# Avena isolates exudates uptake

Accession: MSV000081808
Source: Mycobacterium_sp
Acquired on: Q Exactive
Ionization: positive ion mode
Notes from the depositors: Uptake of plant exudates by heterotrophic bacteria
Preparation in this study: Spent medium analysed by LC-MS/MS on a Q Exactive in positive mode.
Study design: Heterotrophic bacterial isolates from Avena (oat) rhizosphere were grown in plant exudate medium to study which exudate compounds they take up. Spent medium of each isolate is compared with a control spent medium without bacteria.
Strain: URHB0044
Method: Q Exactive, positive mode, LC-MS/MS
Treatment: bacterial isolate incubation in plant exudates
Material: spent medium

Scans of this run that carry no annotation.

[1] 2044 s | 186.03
(83.087 m/z, 2)
(88.023 m/z, 27)
(121.008 m/z, 2)
(139.019 m/z, 6)
(163.019 m/z, 98)
(181.030 m/z, 100)

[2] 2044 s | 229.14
(83.086 m/z, 100)
(120.857 m/z, 23)
(129.054 m/z, 25)
(135.998 m/z, 24)

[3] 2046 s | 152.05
(58.066 m/z, 11)
(59.074 m/z, 18)
(93.071 m/z, 1)
(94.030 m/z, 1)
(152.048 m/z, 100)

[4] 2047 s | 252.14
(59.050 m/z, 4)
(69.035 m/z, 6)
(98.985 m/z, 100)
(104.108 m/z, 59)
(132.102 m/z, 6)
(224.224 m/z, 4)
(241.989 m/z, 20)

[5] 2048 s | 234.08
(88.023 m/z, 6)
(112.074 m/z, 10)
(128.954 m/z, 23)
(144.994 m/z, 74)
(149.061 m/z, 7)
(205.124 m/z, 6)
(234.077 m/z, 100)

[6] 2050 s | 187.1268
(83.087 m/z, 14)
(88.023 m/z, 95)
(105.049 m/z, 3)
(130.939 m/z, 4)
(142.069 m/z, 7)
(163.019 m/z, 43)
(164.022 m/z, 9)
(181.029 m/z, 39)
(182.033 m/z, 7)
(187.127 m/z, 100)

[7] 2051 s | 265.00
(61.904 m/z, 4)
(76.964 m/z, 4)
(139.089 m/z, 4)
(150.050 m/z, 5)
(168.130 m/z, 5)
(223.978 m/z, 44)
(241.988 m/z, 100)
(256.004 m/z, 29)

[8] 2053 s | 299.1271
(57.071 m/z, 3)
(60.082 m/z, 3)
(130.939 m/z, 49)
(135.003 m/z, 4)
(153.015 m/z, 14)
(187.002 m/z, 100)
(243.064 m/z, 9)

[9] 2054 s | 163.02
(56.960 m/z, 3)
(63.988 m/z, 2)
(102.945 m/z, 2)
(105.035 m/z, 25)
(121.008 m/z, 4)
(135.081 m/z, 3)
(139.019 m/z, 16)
(163.019 m/z, 100)

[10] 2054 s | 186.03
(83.087 m/z, 4)
(88.023 m/z, 26)
(130.939 m/z, 2)
(139.019 m/z, 5)
(145.009 m/z, 4)
(163.019 m/z, 95)
(181.030 m/z, 100)
(182.033 m/z, 2)

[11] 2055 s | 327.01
(98.985 m/z, 100)
(174.993 m/z, 42)
(251.002 m/z, 11)

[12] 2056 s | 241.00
(212.884 m/z, 33)
(213.994 m/z, 100)
(214.887 m/z, 28)
(223.978 m/z, 24)
(232.005 m/z, 83)
(234.905 m/z, 24)

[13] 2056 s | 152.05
(58.066 m/z, 13)
(59.074 m/z, 17)
(78.939 m/z, 1)
(129.988 m/z, 1)
(150.145 m/z, 1)
(152.048 m/z, 100)

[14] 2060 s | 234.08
(112.074 m/z, 21)
(128.954 m/z, 41)
(144.994 m/z, 58)
(149.060 m/z, 6)
(150.905 m/z, 6)
(179.108 m/z, 8)
(205.124 m/z, 10)
(234.078 m/z, 100)

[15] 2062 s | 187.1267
(83.087 m/z, 15)
(88.023 m/z, 86)
(105.049 m/z, 3)
(130.940 m/z, 4)
(142.069 m/z, 2)
(163.019 m/z, 42)
(164.022 m/z, 4)
(181.030 m/z, 37)
(182.033 m/z, 6)
(187.127 m/z, 100)

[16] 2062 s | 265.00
(83.016 m/z, 5)
(109.966 m/z, 4)
(223.978 m/z, 27)
(241.989 m/z, 100)
(256.004 m/z, 33)

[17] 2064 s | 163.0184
(53.033 m/z, 2)
(78.996 m/z, 2)
(80.001 m/z, 2)
(93.974 m/z, 3)
(105.034 m/z, 22)
(121.009 m/z, 4)
(139.019 m/z, 6)
(163.019 m/z, 100)

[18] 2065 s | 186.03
(83.086 m/z, 2)
(88.023 m/z, 27)
(121.008 m/z, 4)
(139.019 m/z, 6)
(163.019 m/z, 100)
(181.029 m/z, 99)

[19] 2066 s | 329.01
(98.985 m/z, 100)
(174.993 m/z, 32)
(176.990 m/z, 18)
(244.806 m/z, 4)
(252.998 m/z, 12)

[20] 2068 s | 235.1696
(57.071 m/z, 2)
(128.954 m/z, 11)
(144.993 m/z, 4)
(163.943 m/z, 2)
(179.108 m/z, 9)
(235.170 m/z, 100)

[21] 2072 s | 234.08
(88.023 m/z, 6)
(112.074 m/z, 13)
(128.955 m/z, 34)
(144.993 m/z, 69)
(179.108 m/z, 8)
(234.078 m/z, 100)

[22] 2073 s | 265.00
(55.081 m/z, 4)
(58.087 m/z, 4)
(134.026 m/z, 5)
(151.943 m/z, 5)
(158.094 m/z, 5)
(223.978 m/z, 34)
(241.988 m/z, 100)
(256.005 m/z, 34)

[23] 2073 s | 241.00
(60.041 m/z, 53)
(157.165 m/z, 51)
(213.994 m/z, 100)
(232.004 m/z, 69)

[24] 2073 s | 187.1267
(83.086 m/z, 15)
(88.023 m/z, 92)
(105.049 m/z, 3)
(130.939 m/z, 8)
(142.069 m/z, 3)
(163.019 m/z, 33)
(164.023 m/z, 3)
(181.029 m/z, 33)
(182.033 m/z, 3)
(187.127 m/z, 100)

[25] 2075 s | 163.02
(64.068 m/z, 3)
(67.061 m/z, 3)
(105.034 m/z, 29)
(116.024 m/z, 3)
(121.009 m/z, 5)
(139.019 m/z, 14)
(146.958 m/z, 3)
(163.019 m/z, 100)

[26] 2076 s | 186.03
(88.023 m/z, 27)
(139.019 m/z, 3)
(163.019 m/z, 90)
(181.029 m/z, 100)

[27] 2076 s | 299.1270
(57.071 m/z, 4)
(130.939 m/z, 35)
(153.014 m/z, 11)
(187.002 m/z, 100)
(243.065 m/z, 20)

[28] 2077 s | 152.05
(58.066 m/z, 13)
(59.074 m/z, 17)
(81.996 m/z, 1)
(86.040 m/z, 1)
(152.048 m/z, 100)

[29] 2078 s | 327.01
(72.084 m/z, 2)
(79.900 m/z, 2)
(85.870 m/z, 3)
(98.985 m/z, 100)
(99.054 m/z, 3)
(174.993 m/z, 50)
(191.835 m/z, 3)
(251.001 m/z, 17)

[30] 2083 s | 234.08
(83.986 m/z, 10)
(112.074 m/z, 12)
(128.954 m/z, 43)
(144.994 m/z, 94)
(149.061 m/z, 12)
(205.123 m/z, 11)
(234.077 m/z, 100)

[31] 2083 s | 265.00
(55.017 m/z, 5)
(75.952 m/z, 6)
(165.063 m/z, 6)
(218.938 m/z, 6)
(223.978 m/z, 48)
(230.752 m/z, 7)
(241.988 m/z, 100)
(256.004 m/z, 27)

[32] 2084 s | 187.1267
(83.087 m/z, 18)
(88.023 m/z, 100)
(105.049 m/z, 2)
(130.939 m/z, 7)
(142.068 m/z, 3)
(163.019 m/z, 42)
(164.023 m/z, 4)
(181.030 m/z, 38)
(182.033 m/z, 7)
(187.127 m/z, 98)

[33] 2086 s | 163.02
(105.035 m/z, 22)
(121.008 m/z, 7)
(139.018 m/z, 6)
(163.019 m/z, 100)

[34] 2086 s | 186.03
(88.023 m/z, 26)
(121.008 m/z, 3)
(130.939 m/z, 3)
(139.019 m/z, 5)
(145.009 m/z, 2)
(163.019 m/z, 91)
(181.029 m/z, 100)

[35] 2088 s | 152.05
(58.066 m/z, 12)
(59.041 m/z, 1)
(59.074 m/z, 20)
(152.048 m/z, 100)

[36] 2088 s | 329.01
(86.094 m/z, 2)
(98.985 m/z, 100)
(174.993 m/z, 31)
(176.990 m/z, 12)
(251.002 m/z, 4)
(252.998 m/z, 10)

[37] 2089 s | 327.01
(58.087 m/z, 3)
(63.005 m/z, 3)
(71.061 m/z, 2)
(98.985 m/z, 100)
(174.993 m/z, 66)
(251.002 m/z, 24)

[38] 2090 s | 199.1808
(69.071 m/z, 18)
(74.097 m/z, 100)
(83.086 m/z, 2)
(100.077 m/z, 31)
(111.118 m/z, 14)
(157.975 m/z, 3)
(175.986 m/z, 19)
(199.182 m/z, 82)

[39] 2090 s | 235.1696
(57.071 m/z, 2)
(80.915 m/z, 2)
(97.023 m/z, 2)
(119.846 m/z, 2)
(128.954 m/z, 12)
(144.993 m/z, 4)
(177.866 m/z, 2)
(179.107 m/z, 9)
(235.170 m/z, 100)

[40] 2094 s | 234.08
(67.012 m/z, 8)
(68.048 m/z, 10)
(76.963 m/z, 7)
(99.993 m/z, 10)
(112.074 m/z, 18)
(128.954 m/z, 48)
(144.994 m/z, 84)
(149.060 m/z, 12)
(205.124 m/z, 14)
(234.078 m/z, 100)

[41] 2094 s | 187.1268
(83.087 m/z, 13)
(88.023 m/z, 98)
(105.049 m/z, 3)
(130.939 m/z, 7)
(163.019 m/z, 30)
(164.022 m/z, 10)
(181.029 m/z, 33)
(182.033 m/z, 4)
(187.127 m/z, 100)

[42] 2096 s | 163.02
(105.034 m/z, 29)
(121.008 m/z, 5)
(123.908 m/z, 3)
(139.019 m/z, 17)
(163.019 m/z, 100)

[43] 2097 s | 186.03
(88.023 m/z, 28)
(130.939 m/z, 4)
(139.019 m/z, 2)
(163.019 m/z, 91)
(181.029 m/z, 100)

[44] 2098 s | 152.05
(58.066 m/z, 12)
(59.074 m/z, 17)
(61.994 m/z, 1)
(152.048 m/z, 100)

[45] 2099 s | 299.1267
(130.939 m/z, 47)
(153.014 m/z, 5)
(187.002 m/z, 100)
(241.744 m/z, 4)
(243.065 m/z, 14)

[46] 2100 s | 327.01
(98.985 m/z, 100)
(174.993 m/z, 45)
(212.908 m/z, 3)
(251.001 m/z, 18)

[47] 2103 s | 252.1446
(58.070 m/z, 2)
(98.985 m/z, 58)
(103.989 m/z, 2)
(104.108 m/z, 34)
(107.110 m/z, 2)
(132.103 m/z, 3)
(213.979 m/z, 2)
(241.989 m/z, 5)
(252.145 m/z, 100)

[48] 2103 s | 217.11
(54.982 m/z, 6)
(104.957 m/z, 6)
(111.045 m/z, 15)
(127.936 m/z, 8)
(129.890 m/z, 6)
(155.071 m/z, 51)
(173.081 m/z, 72)
(199.098 m/z, 8)
(217.108 m/z, 100)

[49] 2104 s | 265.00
(64.905 m/z, 6)
(124.089 m/z, 6)
(147.066 m/z, 6)
(223.123 m/z, 6)
(223.977 m/z, 22)
(241.988 m/z, 100)
(256.005 m/z, 22)
(256.930 m/z, 6)

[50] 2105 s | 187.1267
(83.086 m/z, 13)
(88.022 m/z, 88)
(105.049 m/z, 4)
(130.939 m/z, 7)
(142.068 m/z, 2)
(163.019 m/z, 33)
(164.022 m/z, 4)
(181.029 m/z, 33)
(182.032 m/z, 3)
(187.127 m/z, 100)

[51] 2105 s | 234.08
(61.026 m/z, 6)
(112.074 m/z, 11)
(128.954 m/z, 30)
(142.893 m/z, 7)
(144.994 m/z, 75)
(149.061 m/z, 11)
(205.123 m/z, 13)
(234.078 m/z, 100)

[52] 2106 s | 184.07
(52.048 m/z, 14)
(86.097 m/z, 100)
(125.001 m/z, 65)
(168.082 m/z, 25)

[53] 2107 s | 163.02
(105.034 m/z, 29)
(121.009 m/z, 5)
(124.129 m/z, 3)
(139.019 m/z, 11)
(163.019 m/z, 100)

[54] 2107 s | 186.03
(83.087 m/z, 2)
(88.023 m/z, 33)
(130.939 m/z, 2)
(139.019 m/z, 5)
(163.019 m/z, 100)
(181.029 m/z, 87)

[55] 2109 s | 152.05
(58.066 m/z, 12)
(59.074 m/z, 22)
(107.086 m/z, 1)
(121.104 m/z, 1)
(152.048 m/z, 100)

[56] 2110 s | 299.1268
(57.071 m/z, 4)
(58.991 m/z, 3)
(74.022 m/z, 3)
(130.939 m/z, 50)
(153.014 m/z, 7)
(187.002 m/z, 100)
(214.220 m/z, 4)
(243.064 m/z, 19)

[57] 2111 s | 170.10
(72.046 m/z, 23)
(83.086 m/z, 3)
(89.072 m/z, 60)
(153.017 m/z, 2)
(170.097 m/z, 100)

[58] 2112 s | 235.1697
(57.071 m/z, 2)
(90.886 m/z, 2)
(106.890 m/z, 2)
(120.831 m/z, 2)
(128.954 m/z, 11)
(144.994 m/z, 2)
(179.107 m/z, 7)
(219.939 m/z, 2)
(220.787 m/z, 2)
(235.170 m/z, 100)

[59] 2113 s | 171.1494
(72.045 m/z, 21)
(83.087 m/z, 7)
(89.072 m/z, 56)
(114.962 m/z, 2)
(171.150 m/z, 100)

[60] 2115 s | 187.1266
(83.086 m/z, 19)
(88.023 m/z, 100)
(105.049 m/z, 2)
(114.962 m/z, 2)
(130.939 m/z, 10)
(142.069 m/z, 3)
(163.019 m/z, 37)
(181.029 m/z, 32)
(182.033 m/z, 3)
(187.127 m/z, 100)

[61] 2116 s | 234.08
(56.905 m/z, 8)
(88.023 m/z, 11)
(112.074 m/z, 18)
(128.954 m/z, 30)
(144.994 m/z, 63)
(205.123 m/z, 15)
(234.077 m/z, 100)

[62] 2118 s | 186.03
(83.087 m/z, 2)
(88.023 m/z, 26)
(121.009 m/z, 2)
(130.939 m/z, 2)
(139.019 m/z, 3)
(163.019 m/z, 96)
(164.022 m/z, 2)
(181.029 m/z, 100)

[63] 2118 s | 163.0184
(74.041 m/z, 2)
(105.035 m/z, 20)
(121.008 m/z, 3)
(139.019 m/z, 10)
(163.019 m/z, 100)

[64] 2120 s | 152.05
(58.066 m/z, 13)
(59.074 m/z, 18)
(152.048 m/z, 100)

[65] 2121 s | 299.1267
(79.971 m/z, 4)
(82.069 m/z, 3)
(117.998 m/z, 4)
(130.939 m/z, 48)
(149.183 m/z, 4)
(153.014 m/z, 7)
(187.002 m/z, 100)
(243.064 m/z, 17)

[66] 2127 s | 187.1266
(83.086 m/z, 14)
(88.022 m/z, 83)
(105.049 m/z, 2)
(130.939 m/z, 8)
(142.069 m/z, 7)
(163.019 m/z, 30)
(164.022 m/z, 4)
(181.029 m/z, 27)
(182.033 m/z, 3)
(187.127 m/z, 100)

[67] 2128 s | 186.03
(83.087 m/z, 3)
(88.023 m/z, 34)
(121.008 m/z, 2)
(130.940 m/z, 2)
(139.019 m/z, 3)
(163.019 m/z, 93)
(181.029 m/z, 100)
(182.033 m/z, 3)

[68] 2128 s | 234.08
(119.926 m/z, 8)
(128.954 m/z, 47)
(144.993 m/z, 64)
(234.076 m/z, 100)

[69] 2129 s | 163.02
(89.063 m/z, 3)
(105.034 m/z, 24)
(139.019 m/z, 12)
(163.019 m/z, 100)

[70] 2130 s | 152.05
(58.066 m/z, 12)
(59.074 m/z, 18)
(92.019 m/z, 1)
(147.178 m/z, 1)
(152.048 m/z, 100)

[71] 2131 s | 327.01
(74.889 m/z, 3)
(78.900 m/z, 3)
(83.022 m/z, 3)
(98.985 m/z, 100)
(128.955 m/z, 3)
(132.952 m/z, 3)
(174.993 m/z, 40)
(196.786 m/z, 3)
(251.001 m/z, 21)
(289.902 m/z, 3)

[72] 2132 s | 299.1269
(57.071 m/z, 5)
(130.939 m/z, 36)
(187.002 m/z, 100)
(242.264 m/z, 4)
(243.065 m/z, 15)
(296.712 m/z, 4)

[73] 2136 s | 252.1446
(69.034 m/z, 3)
(85.075 m/z, 2)
(98.985 m/z, 58)
(104.108 m/z, 37)
(132.102 m/z, 5)
(241.988 m/z, 6)
(252.145 m/z, 100)

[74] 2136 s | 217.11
(53.968 m/z, 5)
(111.045 m/z, 33)
(132.165 m/z, 7)
(142.837 m/z, 7)
(155.071 m/z, 70)
(173.081 m/z, 74)
(212.174 m/z, 8)
(217.108 m/z, 100)

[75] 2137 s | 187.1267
(83.087 m/z, 12)
(88.022 m/z, 96)
(105.049 m/z, 3)
(130.939 m/z, 9)
(142.069 m/z, 4)
(163.019 m/z, 33)
(164.023 m/z, 3)
(181.029 m/z, 33)
(182.033 m/z, 2)
(187.127 m/z, 100)

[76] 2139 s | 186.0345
(83.086 m/z, 3)
(88.022 m/z, 32)
(121.009 m/z, 3)
(163.019 m/z, 92)
(181.029 m/z, 100)
(182.032 m/z, 3)

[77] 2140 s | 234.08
(71.095 m/z, 9)
(112.074 m/z, 19)
(117.035 m/z, 8)
(128.954 m/z, 19)
(144.994 m/z, 87)
(174.902 m/z, 10)
(234.077 m/z, 100)

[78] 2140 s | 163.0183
(105.035 m/z, 22)
(121.009 m/z, 3)
(125.102 m/z, 3)
(139.019 m/z, 12)
(163.019 m/z, 100)

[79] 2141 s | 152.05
(53.985 m/z, 1)
(58.066 m/z, 12)
(59.074 m/z, 20)
(60.008 m/z, 1)
(69.992 m/z, 1)
(89.061 m/z, 1)
(97.951 m/z, 1)
(152.048 m/z, 100)

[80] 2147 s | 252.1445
(59.011 m/z, 3)
(69.035 m/z, 2)
(80.062 m/z, 2)
(88.021 m/z, 2)
(98.985 m/z, 51)
(104.108 m/z, 33)
(132.102 m/z, 5)
(176.989 m/z, 3)
(241.987 m/z, 4)
(252.145 m/z, 100)

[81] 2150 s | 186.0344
(83.086 m/z, 3)
(88.022 m/z, 36)
(121.009 m/z, 2)
(130.939 m/z, 6)
(139.019 m/z, 6)
(163.019 m/z, 93)
(181.029 m/z, 100)
(182.033 m/z, 3)
(186.035 m/z, 2)

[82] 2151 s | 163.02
(105.034 m/z, 17)
(116.144 m/z, 3)
(121.008 m/z, 4)
(139.019 m/z, 12)
(163.019 m/z, 100)

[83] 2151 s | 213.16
(88.077 m/z, 87)
(131.083 m/z, 7)
(189.901 m/z, 9)
(199.838 m/z, 8)
(213.161 m/z, 100)

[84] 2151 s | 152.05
(51.924 m/z, 1)
(58.066 m/z, 14)
(59.074 m/z, 23)
(64.960 m/z, 1)
(152.048 m/z, 100)

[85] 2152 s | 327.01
(79.979 m/z, 3)
(98.985 m/z, 100)
(174.993 m/z, 45)
(251.001 m/z, 15)

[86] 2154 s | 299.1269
(55.058 m/z, 3)
(130.939 m/z, 43)
(153.015 m/z, 15)
(164.161 m/z, 4)
(187.002 m/z, 100)
(212.896 m/z, 4)
(243.064 m/z, 16)

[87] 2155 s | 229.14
(55.055 m/z, 48)
(83.087 m/z, 100)
(85.996 m/z, 35)
(111.045 m/z, 79)
(129.055 m/z, 76)
(146.818 m/z, 41)
(147.065 m/z, 51)
(174.006 m/z, 47)

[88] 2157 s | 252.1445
(58.916 m/z, 2)
(98.985 m/z, 58)
(104.108 m/z, 36)
(132.102 m/z, 4)
(252.145 m/z, 100)

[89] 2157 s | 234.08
(109.947 m/z, 11)
(112.074 m/z, 14)
(128.954 m/z, 26)
(144.994 m/z, 100)
(179.107 m/z, 11)
(234.077 m/z, 100)

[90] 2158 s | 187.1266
(83.087 m/z, 13)
(88.022 m/z, 95)
(128.954 m/z, 2)
(130.939 m/z, 4)
(142.070 m/z, 3)
(163.019 m/z, 28)
(164.022 m/z, 8)
(181.029 m/z, 30)
(182.033 m/z, 4)
(187.127 m/z, 100)

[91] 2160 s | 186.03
(83.087 m/z, 6)
(88.022 m/z, 36)
(139.019 m/z, 2)
(145.007 m/z, 2)
(163.019 m/z, 100)
(164.023 m/z, 3)
(181.029 m/z, 97)
(182.033 m/z, 3)

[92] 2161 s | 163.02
(67.003 m/z, 3)
(67.007 m/z, 3)
(67.039 m/z, 3)
(105.034 m/z, 23)
(121.009 m/z, 5)
(139.019 m/z, 14)
(145.008 m/z, 4)
(163.019 m/z, 100)

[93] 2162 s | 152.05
(58.066 m/z, 15)
(59.074 m/z, 14)
(73.099 m/z, 1)
(89.060 m/z, 1)
(152.048 m/z, 100)

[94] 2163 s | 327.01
(98.985 m/z, 100)
(139.149 m/z, 3)
(174.993 m/z, 40)
(251.001 m/z, 17)

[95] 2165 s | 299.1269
(111.045 m/z, 3)
(130.939 m/z, 40)
(187.002 m/z, 100)
(222.189 m/z, 4)
(243.064 m/z, 12)
(256.133 m/z, 4)

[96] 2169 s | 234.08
(59.902 m/z, 9)
(112.074 m/z, 15)
(128.954 m/z, 22)
(144.994 m/z, 85)
(207.063 m/z, 11)
(234.077 m/z, 100)

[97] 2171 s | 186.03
(83.086 m/z, 3)
(88.023 m/z, 42)
(130.939 m/z, 6)
(139.018 m/z, 2)
(163.019 m/z, 95)
(181.029 m/z, 100)

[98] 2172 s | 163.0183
(105.034 m/z, 21)
(121.008 m/z, 11)
(139.019 m/z, 14)
(163.019 m/z, 100)

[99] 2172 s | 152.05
(58.066 m/z, 13)
(59.074 m/z, 20)
(67.055 m/z, 1)
(73.032 m/z, 1)
(117.095 m/z, 1)
(152.048 m/z, 100)

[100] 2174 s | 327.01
(67.942 m/z, 3)
(92.898 m/z, 3)
(98.985 m/z, 100)
(102.061 m/z, 3)
(168.036 m/z, 3)
(174.993 m/z, 52)
(189.999 m/z, 3)
(200.784 m/z, 3)
(251.001 m/z, 20)
